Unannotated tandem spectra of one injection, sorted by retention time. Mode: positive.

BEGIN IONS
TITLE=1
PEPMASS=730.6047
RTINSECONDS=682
97.1096 4
121.1109 5
123.1257 3
135.1297 7
149.1488 4
164.0257 3
165.0197 3
165.1772 3
167.1620 2
184.0877 3
224.1120 2
233.2531 4
261.2307 2
265.2810 6
267.1427 3
294.3100 5
308.3358 3
317.2355 2
339.3329 2
381.1331 2
395.1686 2
403.0941 2
563.5370 2
585.5626 2
589.5738 100
590.5778 35
591.5807 11
592.5797 5
END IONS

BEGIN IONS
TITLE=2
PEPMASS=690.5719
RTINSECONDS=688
95.0938 5
121.1093 3
131.0305 3
135.1302 5
149.1511 4
181.1335 3
219.2337 3
237.2419 5
239.2653 13
240.2736 3
254.1101 3
280.2978 7
281.2921 3
282.3178 3
296.1227 7
305.2805 3
311.2882 5
313.3030 6
319.1171 3
321.2609 3
375.2882 4
377.2986 3
393.1148 3
418.3066 4
547.5220 3
549.5376 100
550.5462 38
551.5479 20
END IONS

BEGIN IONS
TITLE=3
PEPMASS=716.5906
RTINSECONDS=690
95.0938 2
97.1090 2
107.0947 1
109.1112 2
121.1149 2
135.1294 4
137.1456 3
149.1491 2
155.1601 1
163.1589 2
219.2375 2
237.2438 4
247.2624 2
251.2635 2
265.2779 5
266.2779 2
280.2953 3
281.2933 2
295.2877 1
308.3261 2
311.2909 3
339.3218 2
340.3265 2
575.5590 100
576.4938 1
576.5618 39
577.5676 15
578.5700 4
END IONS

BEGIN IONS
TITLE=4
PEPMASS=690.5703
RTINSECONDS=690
97.1088 5
98.1127 3
109.1084 4
121.1154 4
122.0453 3
126.1380 3
135.1273 11
149.1450 3
195.0845 3
214.1380 3
219.2352 3
237.2422 6
239.2656 12
280.2903 8
303.2840 3
310.0475 3
311.2864 6
313.2968 4
315.1772 3
331.1600 4
343.2785 3
345.2033 3
368.4196 3
549.5399 100
550.5412 47
551.5458 19
552.5602 4
556.5065 3
END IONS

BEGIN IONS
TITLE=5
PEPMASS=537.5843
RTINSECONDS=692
97.0644 7
163.1670 8
168.0857 5
191.0938 6
207.0813 5
209.0531 6
223.0719 5
237.1288 5
251.1422 5
256.2881 24
269.0085 7
281.3238 24
282.3047 100
283.3068 42
284.3015 12
285.0715 8
299.3407 21
302.3143 8
307.3106 5
309.9951 5
311.3214 30
317.2156 5
319.1966 5
461.3008 6
463.3198 5
482.2571 6
485.3664 6
496.5627 6
END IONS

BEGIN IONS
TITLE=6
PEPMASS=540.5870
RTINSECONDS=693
95.0937 7
123.0916 7
135.1246 8
135.9219 9
163.1607 12
198.0184 8
221.1259 7
227.0436 10
228.1468 8
256.2883 100
257.2877 15
258.1774 7
274.2953 13
282.3087 92
283.2908 40
284.3199 88
285.3255 13
286.3228 8
296.1357 7
299.3354 16
307.2920 8
311.2651 7
311.3268 67
312.3324 21
347.1800 7
521.2419 8
538.5567 7
540.5903 92
END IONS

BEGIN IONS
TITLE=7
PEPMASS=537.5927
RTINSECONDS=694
181.1030 3
188.1217 4
225.1299 4
242.9850 4
253.1055 4
255.1194 4
256.2900 21
257.2848 5
266.9806 4
268.2860 5
281.3171 9
282.3069 100
283.2930 16
283.3137 21
284.3160 9
285.0374 5
288.2044 4
299.3391 15
311.3314 6
352.2957 4
355.1070 4
361.1259 4
447.2845 4
461.3059 6
462.3098 4
485.3568 5
486.3590 4
537.5856 6
END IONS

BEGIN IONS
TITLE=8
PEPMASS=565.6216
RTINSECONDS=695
100.0874 7
101.0884 8
110.1164 8
114.9055 7
135.1283 7
173.0970 7
183.1179 7
197.1001 7
205.1389 23
220.9626 7
267.1776 7
281.3227 21
282.3091 100
283.3091 31
292.1834 7
299.3378 39
300.3498 8
306.0958 8
309.3587 26
310.3385 79
311.3488 30
327.3690 19
379.3046 9
392.2384 8
413.2899 7
435.2889 7
563.3254 7
563.3771 10
END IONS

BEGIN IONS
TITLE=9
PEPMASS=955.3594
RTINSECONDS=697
95.0970 7
103.0788 7
147.1200 10
179.1225 6
191.1469 10
211.1027 6
228.9882 7
234.0235 7
265.1802 7
301.2106 7
315.0153 6
353.1680 6
365.0719 8
391.2248 7
460.0810 6
554.0625 100
555.0638 24
561.1939 7
587.5810 10
590.2758 6
640.1450 6
640.2018 9
641.1454 6
642.1792 7
730.2151 6
825.6774 7
917.6387 6
930.5167 6
END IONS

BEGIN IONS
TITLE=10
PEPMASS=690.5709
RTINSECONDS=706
95.0942 3
97.1094 1
109.1126 5
121.1130 2
123.1278 3
135.1310 2
137.0760 2
137.1438 2
139.1277 2
151.1604 2
152.1643 2
219.2261 3
237.2421 5
238.2487 2
239.2603 7
280.2910 7
282.3075 1
311.2940 5
312.2860 1
313.3062 3
314.2975 1
454.3306 2
549.5395 100
550.5444 38
551.5507 15
552.5759 2
554.0523 8
555.0574 1
END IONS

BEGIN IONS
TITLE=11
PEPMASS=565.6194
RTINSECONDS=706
95.0948 3
100.0936 4
159.1302 3
162.0874 3
181.1057 5
181.1997 3
205.1393 7
206.1390 4
230.1639 3
237.1369 4
268.2989 3
281.3166 7
282.3070 94
283.3083 14
299.3358 15
309.3550 14
310.3398 100
311.3465 18
327.3680 14
328.3798 5
347.1859 3
427.2271 3
431.2385 4
445.5249 3
475.2409 4
562.4558 5
563.4340 8
563.4731 6
END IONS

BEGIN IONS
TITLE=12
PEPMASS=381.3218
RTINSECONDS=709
111.0892 7
123.1273 7
126.1129 7
164.0943 9
166.0984 10
166.1458 7
178.1352 7
180.1171 14
187.1083 8
190.1417 8
207.1443 10
217.1286 9
234.1336 24
235.1377 7
236.1538 16
249.0622 9
263.1759 7
263.2301 7
279.1945 12
291.1986 34
294.2159 7
302.1461 9
320.2212 7
336.2534 51
337.1658 7
337.2699 15
379.2456 8
381.3206 100
END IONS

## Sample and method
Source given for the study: Colostethus panamansis
Mass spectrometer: maXis
Extract: ethyl acetate
Medium: R2A broth
Setting: ventral skin
Study: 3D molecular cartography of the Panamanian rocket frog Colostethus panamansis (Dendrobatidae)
